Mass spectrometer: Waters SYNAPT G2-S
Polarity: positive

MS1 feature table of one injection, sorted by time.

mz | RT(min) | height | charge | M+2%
351.180 | 0.66 | 9.9e2 | - | -
222.150 | 0.66 | 9.2e2 | - | -
264.161 | 0.66 | 8.6e2 | - | -
161.083 | 0.66 | 7.4e2 | - | -
191.071 | 0.66 | 7.4e2 | - | -
132.081 | 0.66 | 6.0e2 | - | -
111.081 | 0.66 | 5.3e2 | - | -
261.147 | 0.66 | 4.6e2 | - | -
267.157 | 0.68 | 2.5e3 | - | -
158.061 | 0.68 | 2.4e3 | - | -
449.253 | 0.68 | 2.3e3 | - | -
112.076 | 0.68 | 2.1e3 | - | -
265.142 | 0.68 | 1.8e3 | - | -
211.131 | 0.68 | 1.8e3 | - | -
179.118 | 0.68 | 1.8e3 | - | -
195.100 | 0.68 | 1.4e3 | - | -
275.091 | 0.68 | 1.3e3 | - | -
208.135 | 0.68 | 1.2e3 | - | -
193.084 | 0.68 | 1.0e3 | - | -
243.068 | 0.68 | 1.0e3 | - | -
147.092 | 0.68 | 9.5e2 | - | -
141.070 | 0.68 | 9.4e2 | - | -
179.070 | 0.68 | 8.9e2 | - | -
365.195 | 0.68 | 7.3e2 | - | -
295.190 | 0.68 | 6.6e2 | - | -
152.108 | 0.68 | 6.6e2 | - | -
277.180 | 0.68 | 6.4e2 | - | -
207.101 | 0.68 | 6.1e2 | - | -
139.076 | 0.68 | 5.9e2 | - | -
169.066 | 0.68 | 5.7e2 | - | -
229.122 | 0.68 | 5.1e2 | - | -
228.103 | 0.69 | 2.0e3 | - | -
265.098 | 0.69 | 1.8e3 | - | -
245.128 | 0.69 | 1.6e3 | - | -
133.076 | 0.69 | 7.9e2 | - | -
135.092 | 0.69 | 6.9e2 | - | -
133.052 | 0.71 | 1.9e3 | - | -
117.056 | 0.71 | 1.2e3 | - | -
163.087 | 0.73 | 2.6e3 | - | -
165.103 | 0.73 | 2.6e3 | - | -
145.029 | 0.73 | 2.4e3 | - | -
347.186 | 0.73 | 1.8e3 | - | -
124.076 | 0.73 | 1.8e3 | - | -
151.087 | 0.73 | 1.5e3 | - | -
355.048 | 0.73 | 1.4e3 | - | -
249.185 | 0.73 | 1.3e3 | - | -
269.173 | 0.73 | 1.2e3 | - | -
139.087 | 0.75 | 2.6e3 | - | -
136.076 | 0.75 | 2.1e3 | - | -
284.332 | 0.75 | 1.7e3 | - | -
175.087 | 0.75 | 1.2e3 | - | -
195.149 | 0.76 | 2.5e3 | - | -
207.113 | 0.76 | 2.5e3 | - | -
180.102 | 0.76 | 2.4e3 | - | -
162.092 | 0.76 | 2.4e3 | - | -
123.092 | 0.76 | 2.3e3 | - | -
195.114 | 0.76 | 2.2e3 | - | -
261.124 | 0.76 | 2.1e3 | - | -
100.076 | 0.76 | 1.7e3 | - | -
138.091 | 0.76 | 1.5e3 | - | -
205.098 | 0.76 | 1.5e3 | - | -
181.134 | 0.76 | 1.3e3 | - | -
138.056 | 0.76 | 1.3e3 | - | -
232.097 | 0.76 | 9.3e2 | - | -
220.097 | 0.76 | 8.4e2 | - | -
234.113 | 0.76 | 7.7e2 | - | -
121.065 | 0.78 | 2.6e3 | - | -
251.164 | 0.78 | 2.5e3 | - | -
197.117 | 0.78 | 2.5e3 | - | -
229.123 | 0.78 | 2.4e3 | - | -
182.082 | 0.78 | 2.4e3 | - | -
215.143 | 0.78 | 2.4e3 | - | -
178.087 | 0.78 | 2.4e3 | - | -
249.149 | 0.78 | 2.4e3 | - | -
163.076 | 0.78 | 2.3e3 | - | -
131.086 | 0.78 | 2.3e3 | - | -
225.124 | 0.78 | 2.3e3 | - | -
169.098 | 0.78 | 2.3e3 | - | -
165.091 | 0.78 | 2.2e3 | - | -
235.170 | 0.78 | 2.2e3 | - | -
225.149 | 0.78 | 2.2e3 | - | -
128.062 | 0.78 | 2.2e3 | - | -
159.117 | 0.78 | 2.2e3 | - | -
193.123 | 0.78 | 2.2e3 | - | -
114.066 | 0.78 | 2.1e3 | - | -
169.134 | 0.78 | 2.1e3 | - | -
150.092 | 0.78 | 2.1e3 | - | -
236.129 | 0.78 | 2.1e3 | - | -
115.054 | 0.78 | 2.1e3 | - | -
276.125 | 0.78 | 2.0e3 | - | -
262.110 | 0.78 | 2.0e3 | - | -
262.146 | 0.78 | 2.0e3 | - | -
247.134 | 0.78 | 2.0e3 | - | -
125.060 | 0.78 | 2.0e3 | - | -
123.080 | 0.78 | 2.0e3 | - | -
203.144 | 0.78 | 2.0e3 | - | -
130.065 | 0.78 | 2.0e3 | - | -
149.071 | 0.78 | 1.9e3 | - | -
175.112 | 0.78 | 1.9e3 | - | -
141.069 | 0.78 | 1.9e3 | - | -
161.132 | 0.78 | 1.9e3 | - | -
151.076 | 0.78 | 1.9e3 | - | -
233.119 | 0.78 | 1.9e3 | - | -
291.195 | 0.78 | 1.9e3 | - | -
163.040 | 0.78 | 1.9e3 | - | -
201.127 | 0.78 | 1.9e3 | - | -
192.102 | 0.78 | 1.9e3 | - | -
193.086 | 0.78 | 1.8e3 | - | -
185.132 | 0.78 | 1.8e3 | - | -
123.117 | 0.78 | 1.8e3 | - | -
210.113 | 0.78 | 1.8e3 | - | -
147.081 | 0.78 | 1.8e3 | - | -
173.096 | 0.78 | 1.8e3 | - | -
161.096 | 0.78 | 1.8e3 | - | -
217.159 | 0.78 | 1.7e3 | - | -
149.132 | 0.78 | 1.7e3 | - | -
167.107 | 0.78 | 1.7e3 | - | -
224.092 | 0.78 | 1.7e3 | - | -
147.044 | 0.78 | 1.7e3 | - | -
165.128 | 0.78 | 1.7e3 | - | -
179.143 | 0.78 | 1.6e3 | - | -
205.159 | 0.78 | 1.6e3 | - | -
177.092 | 0.78 | 1.6e3 | - | -
194.155 | 0.78 | 1.6e3 | - | -
189.091 | 0.78 | 1.6e3 | - | -
199.147 | 0.78 | 1.6e3 | - | -
253.144 | 0.78 | 1.6e3 | - | -
219.175 | 0.78 | 1.6e3 | - | -
247.169 | 0.78 | 1.5e3 | - | -
229.158 | 0.78 | 1.5e3 | - | -
289.182 | 0.78 | 1.5e3 | - | -
194.082 | 0.78 | 1.5e3 | - | -
143.086 | 0.78 | 1.5e3 | - | -
157.101 | 0.78 | 1.5e3 | - | -
193.097 | 0.78 | 1.5e3 | - | -
187.148 | 0.78 | 1.5e3 | - | -
194.118 | 0.78 | 1.4e3 | - | -
240.123 | 0.78 | 1.4e3 | - | -
155.083 | 0.78 | 1.4e3 | - | -
187.112 | 0.78 | 1.4e3 | - | -
117.070 | 0.78 | 1.4e3 | - | -
129.070 | 0.78 | 1.4e3 | - | -
222.114 | 0.78 | 1.4e3 | - | -
178.123 | 0.78 | 1.4e3 | - | -
126.092 | 0.78 | 1.3e3 | - | -
186.091 | 0.78 | 1.3e3 | - | -
275.128 | 0.78 | 1.3e3 | - | -
226.108 | 0.78 | 1.3e3 | - | -
206.118 | 0.78 | 1.3e3 | - | -
153.103 | 0.78 | 1.3e3 | - | -
219.103 | 0.78 | 1.2e3 | - | -
159.080 | 0.78 | 1.2e3 | - | -
248.094 | 0.78 | 1.2e3 | - | -
191.082 | 0.78 | 1.2e3 | - | -
247.110 | 0.78 | 1.1e3 | - | -
277.142 | 0.78 | 1.1e3 | - | -
224.165 | 0.78 | 1.1e3 | - | -
329.176 | 0.78 | 1.1e3 | - | -
109.065 | 0.78 | 1.1e3 | - | -
218.081 | 0.78 | 1.0e3 | - | -
221.118 | 0.78 | 1.0e3 | - | -
254.139 | 0.78 | 9.8e2 | - | -
192.067 | 0.78 | 9.5e2 | - | -
135.117 | 0.80 | 2.6e3 | - | -
226.144 | 0.80 | 2.5e3 | - | -
207.138 | 0.80 | 2.3e3 | - | -
242.175 | 0.80 | 2.1e3 | - | -
200.129 | 0.80 | 2.0e3 | - | -
241.143 | 0.80 | 1.9e3 | - | -
221.154 | 0.80 | 1.9e3 | - | -
233.155 | 0.80 | 1.8e3 | - | -
167.071 | 0.80 | 1.8e3 | - | -
254.176 | 0.80 | 1.7e3 | - | -
171.116 | 0.80 | 1.6e3 | - | -
245.155 | 0.80 | 1.6e3 | - | -
251.150 | 0.80 | 1.6e3 | - | -
265.180 | 0.80 | 1.5e3 | - | -
250.094 | 0.80 | 1.5e3 | - | -
120.081 | 0.80 | 1.5e3 | - | -
231.114 | 0.80 | 1.5e3 | - | -
248.129 | 0.80 | 1.3e3 | - | -
294.170 | 0.80 | 1.3e3 | - | -
261.149 | 0.80 | 1.2e3 | - | -
161.060 | 0.80 | 1.1e3 | - | -
203.106 | 0.80 | 1.0e3 | - | -
212.165 | 0.80 | 1.0e3 | - | -
212.128 | 0.80 | 9.8e2 | - | -
239.176 | 0.80 | 8.2e2 | - | -
297.170 | 0.80 | 6.8e2 | - | -
263.164 | 0.81 | 2.5e3 | - | -
376.222 | 0.81 | 2.3e3 | - | -
295.166 | 0.81 | 1.7e3 | - | -
344.244 | 0.81 | 1.3e3 | - | -
396.238 | 0.81 | 9.9e2 | - | -
128.071 | 0.81 | 9.1e2 | - | -
263.140 | 0.81 | 9.0e2 | - | -
294.134 | 0.81 | 6.6e2 | - | -
345.188 | 0.84 | 2.5e3 | - | -
342.228 | 0.84 | 2.0e3 | - | -
370.223 | 0.84 | 2.0e3 | - | -
315.229 | 0.84 | 1.9e3 | - | -
194.191 | 0.84 | 1.9e3 | - | -
238.144 | 0.84 | 1.8e3 | - | -
251.128 | 0.84 | 1.8e3 | - | -
287.092 | 0.84 | 1.7e3 | - | -
141.090 | 0.84 | 1.5e3 | - | -
327.140 | 0.84 | 1.3e3 | - | -
238.107 | 0.84 | 1.3e3 | - | -
220.108 | 0.84 | 9.3e2 | - | -
180.066 | 0.84 | 7.1e2 | - | -
224.129 | 0.86 | 2.1e3 | - | -
236.092 | 0.86 | 1.9e3 | - | -
461.108 | 0.86 | 1.3e3 | - | -
480.277 | 0.86 | 1.3e3 | - | -
198.113 | 0.86 | 1.1e3 | - | -
141.102 | 0.86 | 1.0e3 | - | -
516.299 | 0.86 | 9.4e2 | - | -
210.149 | 0.86 | 8.3e2 | - | -
128.107 | 0.86 | 7.6e2 | - | -
264.122 | 0.88 | 2.6e3 | 1 | -
240.160 | 0.88 | 2.2e3 | - | -
142.069 | 0.88 | 1.7e3 | - | -
171.114 | 0.88 | 1.1e3 | - | -
498.288 | 0.88 | 1.0e3 | - | -
251.139 | 0.88 | 1.0e3 | - | -
249.135 | 0.88 | 1.0e3 | - | -
182.118 | 0.88 | 8.4e2 | - | -
167.118 | 0.88 | 7.3e2 | - | -
302.196 | 0.88 | 6.4e2 | - | -
142.050 | 0.88 | 4.6e2 | - | -
281.150 | 0.89 | 2.4e3 | 1 | -
181.122 | 0.89 | 1.9e3 | - | -
200.165 | 0.89 | 1.5e3 | - | -
231.044 | 0.89 | 1.1e3 | - | -
186.112 | 0.89 | 9.9e2 | - | -
178.050 | 0.89 | 9.1e2 | - | -
186.058 | 0.89 | 6.9e2 | - | -
140.035 | 0.89 | 6.1e2 | - | -
122.024 | 0.91 | 1.3e3 | - | -
299.055 | 0.91 | 7.2e2 | - | -
175.113 | 0.91 | 6.6e2 | - | -
255.105 | 0.91 | 4.8e2 | - | -
135.056 | 0.93 | 1.1e3 | - | -
328.210 | 0.93 | 9.2e2 | - | -
244.029 | 0.93 | 7.5e2 | - | -
185.129 | 0.93 | 5.9e2 | - | -
253.156 | 0.95 | 2.0e3 | - | -
114.092 | 0.95 | 9.2e2 | - | -
286.165 | 0.98 | 5.1e2 | - | -
214.108 | 1.00 | 7.1e2 | - | -
355.071 | 1.00 | 6.1e2 | - | -
220.107 | 1.00 | 5.4e2 | - | -
834.240 | 1.01 | 1.7e3 | 1 | -
486.503 | 1.01 | 1.4e3 | - | -
155.053 | 1.01 | 1.1e3 | - | -
282.908 | 1.01 | 9.5e2 | - | -
459.475 | 1.01 | 9.4e2 | - | -
266.934 | 1.01 | 6.6e2 | - | -
224.067 | 1.01 | 6.4e2 | - | -
104.058 | 1.01 | 5.9e2 | - | -
325.953 | 1.01 | 5.8e2 | - | -
150.066 | 1.01 | 5.1e2 | - | -
760.222 | 1.03 | 2.3e3 | 1 | -
163.087 | 1.03 | 1.3e3 | - | -
209.092 | 1.03 | 1.1e3 | - | -
156.066 | 1.03 | 8.5e2 | - | -
281.052 | 1.03 | 6.6e2 | - | -
137.060 | 1.05 | 1.2e3 | - | -
687.201 | 1.05 | 9.1e2 | 1 | -
132.053 | 1.05 | 8.3e2 | - | -
251.103 | 1.05 | 8.3e2 | - | -
151.087 | 1.05 | 8.2e2 | - | -
143.034 | 1.05 | 7.3e2 | - | -
208.170 | 1.05 | 6.5e2 | - | -
241.120 | 1.05 | 6.3e2 | - | -
194.104 | 1.05 | 5.8e2 | - | -
142.087 | 1.07 | 2.4e3 | - | -
255.135 | 1.07 | 1.0e3 | - | -
172.076 | 1.07 | 5.6e2 | - | -
133.076 | 1.07 | 5.4e2 | - | -
313.135 | 1.07 | 5.3e2 | - | -
458.472 | 1.08 | 2.3e3 | - | -
136.087 | 1.08 | 1.9e3 | - | -
185.093 | 1.08 | 1.4e3 | - | -
334.338 | 1.08 | 1.3e3 | - | -
515.538 | 1.08 | 1.1e3 | - | -
536.166 | 1.08 | 1.1e3 | - | -
240.269 | 1.08 | 1.1e3 | - | -
305.303 | 1.08 | 7.9e2 | - | -
135.092 | 1.08 | 7.2e2 | - | -
487.507 | 1.08 | 6.5e2 | - | -
272.112 | 1.08 | 5.7e2 | - | -
186.076 | 1.08 | 5.5e2 | - | -
265.122 | 1.08 | 4.8e2 | - | -
121.076 | 1.08 | 4.6e2 | - | -
112.087 | 1.11 | 1.5e3 | - | -
237.123 | 1.11 | 1.3e3 | - | -
362.369 | 1.11 | 1.2e3 | - | -
267.134 | 1.11 | 1.1e3 | - | -
550.626 | 1.11 | 9.9e2 | - | -
142.098 | 1.11 | 9.6e2 | - | -
240.099 | 1.11 | 7.4e2 | - | -
235.057 | 1.11 | 6.7e2 | - | -
220.110 | 1.11 | 6.1e2 | - | -
471.080 | 1.11 | 5.3e2 | - | -
111.044 | 1.11 | 4.8e2 | - | -
154.087 | 1.13 | 2.2e3 | - | -
170.081 | 1.13 | 2.1e3 | - | -
309.146 | 1.13 | 1.6e3 | - | -
250.093 | 1.13 | 1.4e3 | - | -
125.047 | 1.13 | 1.1e3 | - | -
146.072 | 1.13 | 9.7e2 | - | -
205.099 | 1.13 | 8.2e2 | - | -
113.071 | 1.13 | 7.7e2 | - | -
243.136 | 1.13 | 7.4e2 | - | -
282.109 | 1.13 | 7.0e2 | - | -
230.102 | 1.13 | 6.1e2 | - | -
214.127 | 1.13 | 5.8e2 | - | -
231.081 | 1.13 | 5.8e2 | - | -
248.115 | 1.13 | 5.8e2 | - | -
294.136 | 1.13 | 5.6e2 | - | -
282.119 | 1.15 | 2.4e3 | - | -
160.097 | 1.15 | 2.3e3 | - | -
175.126 | 1.15 | 2.2e3 | - | -
324.121 | 1.15 | 1.9e3 | - | -
223.107 | 1.15 | 1.7e3 | - | -
230.080 | 1.15 | 1.6e3 | - | -
413.121 | 1.15 | 1.4e3 | - | -
175.048 | 1.15 | 1.4e3 | - | -
266.019 | 1.15 | 1.3e3 | - | -
195.077 | 1.15 | 1.2e3 | - | -
180.088 | 1.15 | 1.0e3 | - | -
397.147 | 1.15 | 1.0e3 | - | -
309.177 | 1.15 | 9.0e2 | - | -
293.155 | 1.15 | 8.7e2 | - | -
212.092 | 1.15 | 8.6e2 | - | -
449.102 | 1.15 | 8.3e2 | - | -
155.118 | 1.15 | 8.2e2 | - | -
279.136 | 1.15 | 7.8e2 | - | -
381.115 | 1.15 | 7.7e2 | - | -
193.072 | 1.15 | 7.3e2 | - | -
470.142 | 1.15 | 7.0e2 | - | -
322.106 | 1.15 | 5.7e2 | - | -
198.076 | 1.15 | 5.6e2 | - | -
260.128 | 1.15 | 5.3e2 | - | -
405.171 | 1.15 | 5.2e2 | - | -
403.173 | 1.15 | 5.1e2 | - | -
485.083 | 1.15 | 5.1e2 | - | -
421.146 | 1.15 | 4.6e2 | - | -
329.194 | 1.16 | 2.6e3 | - | -
228.064 | 1.16 | 2.4e3 | - | -
403.136 | 1.16 | 2.2e3 | - | -
303.133 | 1.16 | 1.9e3 | 1 | -
369.116 | 1.16 | 1.5e3 | - | -
295.152 | 1.16 | 1.4e3 | - | -
385.089 | 1.16 | 1.4e3 | - | -
197.092 | 1.16 | 1.2e3 | - | -
433.121 | 1.16 | 1.1e3 | - | -
254.102 | 1.16 | 1.1e3 | - | -
237.135 | 1.16 | 1.0e3 | - | -
252.108 | 1.16 | 9.6e2 | - | -
181.109 | 1.16 | 9.1e2 | - | -
185.081 | 1.16 | 8.7e2 | - | -
156.113 | 1.16 | 6.8e2 | - | -
234.085 | 1.16 | 6.6e2 | - | -
285.063 | 1.16 | 6.5e2 | - | -
350.086 | 1.16 | 6.4e2 | - | -
387.140 | 1.16 | 6.4e2 | - | -
323.110 | 1.16 | 6.4e2 | - | -
221.092 | 1.16 | 5.4e2 | - | -
265.155 | 1.16 | 4.6e2 | - | -
249.122 | 1.16 | 4.6e2 | - | -
308.126 | 1.18 | 2.2e3 | - | -
253.119 | 1.18 | 1.9e3 | - | -
294.110 | 1.18 | 1.9e3 | - | -
251.162 | 1.18 | 1.4e3 | - | -
281.993 | 1.18 | 1.4e3 | - | -
280.095 | 1.18 | 1.3e3 | - | -
429.188 | 1.18 | 1.2e3 | - | -
319.106 | 1.18 | 1.2e3 | - | -
179.082 | 1.18 | 1.2e3 | - | -
345.131 | 1.18 | 1.2e3 | - | -
252.086 | 1.18 | 1.1e3 | - | -
326.137 | 1.18 | 1.1e3 | - | -
240.122 | 1.18 | 1.1e3 | - | -
244.093 | 1.18 | 9.7e2 | - | -
311.125 | 1.18 | 9.1e2 | - | -
366.059 | 1.18 | 7.8e2 | - | -
306.132 | 1.18 | 7.5e2 | - | -
299.161 | 1.18 | 7.3e2 | - | -
396.069 | 1.18 | 7.2e2 | - | -
126.066 | 1.18 | 7.0e2 | - | -
296.126 | 1.18 | 6.8e2 | - | -
317.154 | 1.18 | 6.7e2 | - | -
383.131 | 1.18 | 6.7e2 | - | -
459.126 | 1.18 | 6.5e2 | - | -
423.141 | 1.18 | 6.2e2 | - | -
269.092 | 1.18 | 6.0e2 | - | -
289.034 | 1.18 | 5.5e2 | - | -
441.188 | 1.18 | 4.8e2 | - | -
